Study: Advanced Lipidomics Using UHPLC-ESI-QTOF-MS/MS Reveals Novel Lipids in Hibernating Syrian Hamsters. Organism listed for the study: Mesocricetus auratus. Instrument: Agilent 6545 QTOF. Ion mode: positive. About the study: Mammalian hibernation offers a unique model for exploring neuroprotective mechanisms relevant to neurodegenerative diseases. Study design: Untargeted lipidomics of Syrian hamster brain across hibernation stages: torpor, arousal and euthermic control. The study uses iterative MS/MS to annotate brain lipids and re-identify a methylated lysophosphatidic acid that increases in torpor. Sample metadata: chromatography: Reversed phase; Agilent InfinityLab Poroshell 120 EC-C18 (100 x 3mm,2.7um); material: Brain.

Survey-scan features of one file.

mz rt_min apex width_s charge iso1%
1052.871 12.72 6.7e2 4 1 77
165.965 12.72 5.2e2 14 - -
869.719 12.72 1.0e3 12 - -
1026.856 12.72 7.0e2 4 1 64
118.123 12.72 4.9e2 30 - -
879.776 12.75 1.3e3 24 - -
171.156 12.75 7.9e2 76 - -
537.394 12.75 4.5e2 13 - -
311.006 12.75 4.2e2 17 - -
629.377 12.75 5.1e2 11 - -
881.564 12.75 4.3e2 8 - -
100.076 12.76 5.6e2 45 - -
717.580 12.76 5.4e2 5 - -
870.723 12.76 6.0e2 14 1 40
741.651 12.76 5.0e2 5 - -
702.605 12.76 4.4e2 5 - -
158.154 12.76 4.3e2 2 - -
795.629 12.77 1.1e3 3 1 52
817.610 12.77 9.3e2 4 1 74
405.368 12.77 5.3e2 6 - -
812.654 12.77 2.0e3 3 1 67
880.779 12.77 8.4e2 16 - -
1013.797 12.77 7.8e2 10 1 79
169.967 12.77 5.4e2 5 - -
194.118 12.77 5.1e2 5 - -
833.585 12.77 4.3e2 2 - -
1257.411 12.78 5.5e2 4 1 103
696.650 12.78 6.0e2 16 - -
327.201 12.78 4.6e2 78 - -
1259.411 12.79 8.4e2 4 1 55
178.134 12.80 4.4e2 28 - -
724.727 12.81 4.9e2 4 - -
140.143 12.81 4.5e2 9 - -
721.624 12.82 9.8e2 3 1 65
950.770 12.82 1.0e3 4 - -
172.115 12.82 4.9e2 13 - -
753.672 12.84 1.0e3 8 - -
712.644 12.84 6.8e2 8 - -
713.648 12.84 5.6e2 5 - -
736.727 12.84 4.9e2 7 - -
610.609 12.84 5.1e2 9 - -
350.326 12.84 4.5e2 34 - -
541.450 12.85 4.3e2 9 - -
1351.370 12.85 1.3e3 3 1 84
1350.371 12.85 8.4e2 3 - -
754.675 12.85 6.0e2 11 - -
779.689 12.85 5.7e2 18 - -
893.791 12.86 6.8e2 21 1 63
385.178 12.86 5.0e2 7 - -
951.756 12.88 1.2e3 3 1 84
726.659 12.88 5.4e2 9 - -
143.126 12.88 4.6e2 14 - -
383.330 12.88 1.0e3 3 - -
861.675 12.88 5.8e2 4 1 60
157.140 12.88 4.7e2 17 - -
355.368 12.88 4.3e2 4 - -
655.634 12.89 6.7e2 3 - -
688.521 12.89 4.4e2 3 - -
213.045 12.89 6.2e2 16 - -
479.405 12.90 4.3e2 13 - -
805.702 12.91 8.4e2 7 1 53
842.708 12.91 5.4e2 12 - -
242.284 12.91 4.4e2 15 - -
572.451 12.91 4.3e2 23 - -
284.331 12.92 1.6e3 393 - -
1332.430 12.92 6.0e2 4 1 116
578.986 12.93 5.5e2 14 - -
843.712 12.93 5.2e2 12 - -
456.286 12.94 4.5e2 18 - -
433.005 12.95 5.6e2 22 - -
327.381 12.95 5.1e2 8 - -
660.990 12.95 4.5e2 8 - -
327.002 12.95 5.4e2 58 - -
285.335 12.96 5.2e2 13 - -
831.718 12.97 6.0e2 9 - -
962.910 12.97 6.0e2 8 1 75
405.010 12.97 5.3e2 51 - -
832.719 12.97 5.2e2 6 - -
666.659 12.98 1.0e3 20 - -
644.995 12.98 4.9e2 7 - -
312.363 12.98 4.5e2 4 - -
723.640 12.98 1.1e3 4 1 53
738.743 12.98 7.9e2 6 1 44
996.835 12.98 6.0e2 3 1 74
782.770 12.99 7.4e2 5 1 53
712.657 12.99 7.1e2 6 - -
767.689 12.99 6.2e2 25 - -
724.719 12.99 4.9e2 8 - -
1424.388 13.01 5.7e2 4 1 129
110.084 13.01 4.7e2 6 - -
624.625 13.01 4.7e2 15 - -
857.729 13.01 4.5e2 12 - -
679.671 13.01 9.9e2 19 - -
711.661 13.01 7.9e2 5 - -
764.573 13.01 5.9e2 8 - -
449.395 13.01 4.4e2 25 - -
607.603 13.02 5.6e2 16 - -
445.381 13.02 4.6e2 22 - -
367.334 13.02 4.2e2 3 - -
725.653 13.02 6.0e2 4 - -
907.807 13.03 6.4e2 20 1 69
876.859 13.03 4.4e2 4 - -
196.180 13.03 4.2e2 11 - -
159.000 13.04 5.8e2 72 - -
118.123 13.04 4.5e2 19 - -
1405.447 13.04 4.3e2 2 1 105
897.750 13.05 1.9e3 11 - -
479.405 13.05 4.4e2 12 - -
126.128 13.06 1.1e3 10 - -
898.753 13.07 1.3e3 11 1 36
856.722 13.07 5.3e2 12 - -
541.451 13.07 4.3e2 26 - -
216.959 13.09 6.6e2 5 - -
128.126 13.09 5.2e2 2 - -
421.362 13.09 4.3e2 7 - -
819.718 13.10 7.8e2 11 1 62
644.494 13.11 7.0e2 11 - -
350.326 13.11 4.4e2 8 - -
131.006 13.12 8.0e2 17 - -
196.181 13.12 4.4e2 16 - -
453.398 13.12 4.5e2 12 - -
405.368 13.13 5.1e2 21 - -
845.732 13.14 7.6e2 11 1 70
680.676 13.15 6.7e2 16 - -
1500.406 13.15 7.0e2 5 1 92
456.285 13.15 4.3e2 5 - -
1539.434 13.16 1.5e3 3 1 124
752.759 13.16 4.7e2 6 - -
100.112 13.16 5.1e2 7 - -
463.316 13.16 4.2e2 9 - -
1499.408 13.17 6.8e2 3 - -
781.703 13.18 1.8e3 7 1 50
740.676 13.18 9.4e2 6 1 55
761.603 13.18 4.3e2 3 - -
140.143 13.19 5.1e2 6 - -
693.687 13.21 1.5e3 18 - -
151.096 13.21 5.5e2 27 - -
429.376 13.21 4.3e2 12 - -
807.719 13.21 1.3e3 14 1 64
110.084 13.21 5.0e2 12 - -
660.991 13.21 4.3e2 23 - -
172.115 13.22 4.6e2 14 - -
766.692 13.22 7.0e2 7 - -
157.140 13.22 5.3e2 33 - -
128.126 13.22 4.6e2 8 - -
875.694 13.23 5.0e2 11 - -
432.280 13.24 1.1e3 172 - -
870.740 13.25 6.7e2 14 1 83
877.845 13.25 7.0e2 6 1 71
833.735 13.26 1.8e3 12 - -
385.179 13.26 4.8e2 68 - -
239.022 13.26 4.7e2 9 - -
792.709 13.27 9.5e2 6 1 62
788.618 13.27 5.8e2 8 - -
100.113 13.27 5.2e2 13 - -
234.186 13.27 4.9e2 3 - -
1086.889 13.27 4.5e2 7 - -
834.739 13.28 1.4e3 8 - -
951.758 13.28 5.3e2 4 1 68
860.754 13.30 7.5e2 12 - -
925.780 13.31 1.7e3 14 1 60
688.520 13.31 5.7e2 131 - -
818.723 13.31 5.2e2 11 - -
859.750 13.32 1.4e3 11 - -
937.797 13.32 7.4e2 7 - -
923.012 13.33 1.6e3 280 - -
1614.456 13.33 1.3e3 3 1 116
1613.453 13.33 6.9e2 4 - -
884.753 13.33 4.5e2 15 - -
694.691 13.33 7.5e2 18 - -
766.775 13.35 7.3e2 7 1 54
885.764 13.35 5.2e2 17 - -
938.802 13.35 5.1e2 7 - -
351.001 13.35 5.1e2 67 - -
862.833 13.36 6.5e2 4 1 76
327.382 13.36 5.0e2 25 - -
234.185 13.36 4.6e2 5 - -
795.719 13.37 1.5e3 12 - -
131.162 13.37 4.6e2 27 - -
400.343 13.37 4.5e2 2 - -
739.692 13.37 8.0e2 5 - -
350.327 13.38 4.9e2 15 - -
143.125 13.38 4.4e2 4 - -
888.850 13.38 5.6e2 7 1 70
423.337 13.38 5.3e2 13 - -
796.723 13.39 8.5e2 14 - -
696.654 13.39 4.4e2 9 - -
754.692 13.39 9.3e2 10 1 59
665.460 13.39 4.8e2 50 - -
821.734 13.40 1.8e3 13 - -
759.649 13.40 6.1e2 19 - -
780.707 13.40 6.5e2 14 - -
226.988 13.42 4.6e2 6 - -
822.737 13.43 9.5e2 11 - -
140.126 13.43 8.7e2 9 - -
904.891 13.43 6.3e2 6 1 78
991.828 13.45 5.1e2 11 - -
827.651 13.45 4.7e2 7 - -
615.486 13.45 4.7e2 57 - -
768.985 13.45 4.3e2 5 - -
806.722 13.46 9.1e2 12 - -
392.288 13.46 4.8e2 9 - -
140.143 13.46 4.2e2 11 - -
463.317 13.47 4.7e2 30 - -
811.679 13.47 4.4e2 6 - -
370.991 13.47 4.3e2 11 - -
741.653 13.48 6.1e2 5 - -
327.201 13.48 5.6e2 28 - -
423.337 13.48 5.0e2 13 - -
941.804 13.48 6.4e2 13 - -
898.770 13.48 6.3e2 11 - -
178.134 13.49 4.4e2 11 - -
707.702 13.50 7.0e2 16 - -
142.141 13.50 5.8e2 8 - -
196.180 13.50 4.9e2 14 - -
940.800 13.50 1.6e3 13 - -
213.045 13.50 7.0e2 9 - -
1687.469 13.50 4.5e2 2 1 140
874.768 13.51 6.5e2 12 - -
118.123 13.51 4.9e2 11 - -
537.395 13.51 4.4e2 50 - -
128.126 13.52 5.4e2 7 - -
644.995 13.52 4.7e2 33 - -
873.765 13.53 1.1e3 12 - -
899.778 13.53 5.6e2 24 - -
919.699 13.53 4.6e2 8 - -
725.654 13.54 6.3e2 6 1 63
672.525 13.56 4.2e2 24 - -
770.714 13.56 5.0e2 7 - -
811.740 13.57 8.4e2 7 - -
790.638 13.57 4.3e2 6 - -
214.253 13.57 7.7e2 30 - -
768.707 13.58 2.0e3 7 1 57
773.662 13.58 9.5e2 5 - -
445.381 13.59 4.7e2 10 - -
789.635 13.59 9.2e2 6 - -
169.170 13.59 6.3e2 8 - -
774.665 13.60 6.7e2 9 - -
104.107 13.60 5.4e2 12 - -
449.394 13.60 4.6e2 4 - -
794.723 13.62 1.4e3 8 - -
401.347 13.62 5.0e2 35 - -
350.326 13.62 4.4e2 16 - -
815.652 13.63 5.9e2 7 1 63
696.652 13.63 4.6e2 5 - -
239.022 13.63 4.6e2 4 - -
841.668 13.63 7.4e2 10 - -
799.678 13.63 6.4e2 10 1 54
429.374 13.64 6.8e2 9 - -
641.591 13.64 4.6e2 4 - -
230.248 13.65 5.2e2 8 - -
906.878 13.65 6.5e2 9 - -
325.226 13.65 4.3e2 9 - -
914.799 13.67 5.9e2 11 - -
820.738 13.67 1.4e3 10 - -
888.784 13.67 1.2e3 11 - -
905.874 13.67 1.1e3 6 - -
131.162 13.67 5.4e2 8 - -
722.722 13.68 4.8e2 21 - -
311.007 13.68 4.4e2 32 - -
825.694 13.68 7.3e2 9 1 58
842.671 13.68 5.2e2 6 - -
913.796 13.69 9.6e2 10 - -
887.780 13.69 1.9e3 12 - -
846.754 13.69 6.8e2 7 - -
395.357 13.70 4.4e2 7 - -
615.486 13.70 4.3e2 15 - -
607.018 13.70 4.3e2 6 - -
953.812 13.71 6.1e2 22 - -
128.126 13.71 5.8e2 6 - -
196.181 13.71 4.7e2 14 - -
889.789 13.72 5.7e2 13 - -
399.022 13.72 4.7e2 2 - -
285.029 13.72 4.3e2 16 - -
954.816 13.73 4.3e2 14 - -
723.697 13.76 7.1e2 8 - -
267.017 13.76 4.6e2 31 - -
107.967 13.76 4.5e2 11 - -
242.284 13.76 4.9e2 18 - -
752.990 13.76 4.3e2 5 - -
110.084 13.77 4.5e2 6 - -
185.169 13.77 4.3e2 9 - -
276.144 13.77 1.0e3 26 - -
890.864 13.77 4.9e2 4 1 89
449.395 13.77 4.7e2 13 - -
803.652 13.78 8.0e2 9 - -
370.991 13.78 4.4e2 8 - -
787.678 13.78 8.9e2 11 1 55
721.717 13.78 8.0e2 17 - -
794.806 13.78 6.7e2 9 1 60
782.723 13.80 2.0e3 12 1 54
157.141 13.80 5.1e2 29 - -
172.115 13.80 4.9e2 4 - -
808.738 13.81 1.1e3 12 - -
143.125 13.81 4.8e2 9 - -
825.756 13.81 8.7e2 9 - -
421.362 13.82 4.4e2 17 - -
768.723 13.82 4.3e2 5 - -
731.652 13.82 4.4e2 2 - -
128.126 13.83 4.4e2 3 - -
767.723 13.84 7.5e2 6 - -
670.988 13.84 4.8e2 19 - -
285.334 13.84 4.3e2 7 - -
829.668 13.84 6.6e2 5 1 53
839.710 13.84 4.8e2 14 - -
171.154 13.85 6.0e2 3 - -
395.355 13.85 4.5e2 3 - -
178.133 13.85 4.7e2 15 - -
901.797 13.86 1.1e3 12 - -
813.694 13.86 6.7e2 11 1 57
876.785 13.86 1.6e3 12 - -
764.573 13.86 5.1e2 23 - -
926.800 13.86 5.0e2 6 - -
453.398 13.86 4.4e2 42 - -
327.002 13.86 4.4e2 20 - -
151.096 13.87 6.8e2 48 - -
327.201 13.87 5.0e2 40 - -
405.368 13.87 4.7e2 17 - -
131.162 13.88 5.4e2 29 - -
463.317 13.88 5.1e2 18 - -
533.443 13.88 4.7e2 3 - -
967.828 13.89 1.8e3 8 1 66
834.754 13.89 1.0e3 11 - -
325.227 13.90 4.5e2 5 - -
234.185 13.91 4.4e2 23 - -
902.799 13.92 6.3e2 10 - -
445.380 13.92 5.6e2 15 - -
572.452 13.93 5.5e2 28 - -
159.000 13.93 6.3e2 33 - -
607.018 13.93 4.5e2 8 - -
400.343 13.95 5.1e2 9 - -
169.133 13.95 4.9e2 6 - -
395.357 13.95 4.3e2 3 - -
735.732 13.95 4.3e2 9 - -
143.125 13.97 4.3e2 8 - -
456.285 13.98 4.6e2 51 - -
351.001 13.98 4.7e2 20 - -
128.125 13.98 4.5e2 2 - -
350.326 13.99 5.9e2 24 - -
395.356 14.00 4.4e2 18 - -
311.006 14.01 4.3e2 19 - -
433.005 14.01 5.2e2 56 - -
327.381 14.03 4.8e2 16 - -
801.694 14.04 1.5e3 8 1 59
817.667 14.05 1.6e3 7 1 54
429.377 14.05 5.6e2 19 - -
152.106 14.05 4.3e2 2 - -
239.022 14.06 4.5e2 3 - -
900.801 14.07 7.4e2 7 - -
128.126 14.07 4.4e2 3 - -
605.455 14.07 4.3e2 8 - -
921.731 14.07 4.2e2 5 - -
843.683 14.08 8.1e2 7 - -
114.111 14.09 8.6e2 18 - -
230.248 14.09 4.5e2 16 - -
891.803 14.09 9.5e2 11 - -
874.785 14.09 7.5e2 10 - -
827.709 14.09 6.5e2 13 - -
822.753 14.12 1.7e3 9 - -
848.769 14.12 1.5e3 8 - -
853.725 14.12 7.0e2 8 - -
917.820 14.12 5.5e2 14 - -
672.525 14.12 4.3e2 10 - -
377.334 14.12 5.3e2 3 - -
172.115 14.12 4.9e2 13 - -
104.107 14.13 5.7e2 53 - -
869.699 14.13 6.3e2 8 - -
933.907 14.14 7.9e2 6 1 69
749.748 14.14 5.0e2 13 - -
100.076 14.15 5.8e2 74 - -
572.451 14.15 5.3e2 14 - -
284.994 14.15 9.1e2 26 - -
256.977 14.15 4.5e2 4 - -
400.344 14.16 4.7e2 4 - -
150.113 14.18 4.5e2 6 - -
295.011 14.21 1.3e3 9 - -
178.133 14.21 4.6e2 14 - -
425.367 14.21 4.5e2 24 - -
242.284 14.24 4.9e2 12 - -
906.860 14.25 4.7e2 9 1 84
572.990 14.27 4.3e2 29 - -
853.787 14.28 1.2e3 13 - -
476.307 14.28 9.8e2 22 - -
480.989 14.28 6.2e2 227 - -
479.405 14.28 4.7e2 9 - -
445.381 14.29 5.3e2 20 - -
142.141 14.29 4.5e2 7 - -
836.770 14.29 1.1e3 13 - -
815.709 14.30 1.2e3 8 1 61
831.683 14.30 1.0e3 9 1 62
751.729 14.31 5.3e2 14 - -
311.007 14.31 4.5e2 3 - -
862.784 14.32 4.4e2 11 - -
904.815 14.33 9.0e2 14 - -
100.076 14.33 6.5e2 36 - -
388.317 14.33 5.3e2 159 - -
903.812 14.34 1.5e3 15 - -
435.266 14.35 6.6e2 10 - -
572.452 14.35 6.6e2 25 - -
285.029 14.35 5.4e2 8 - -
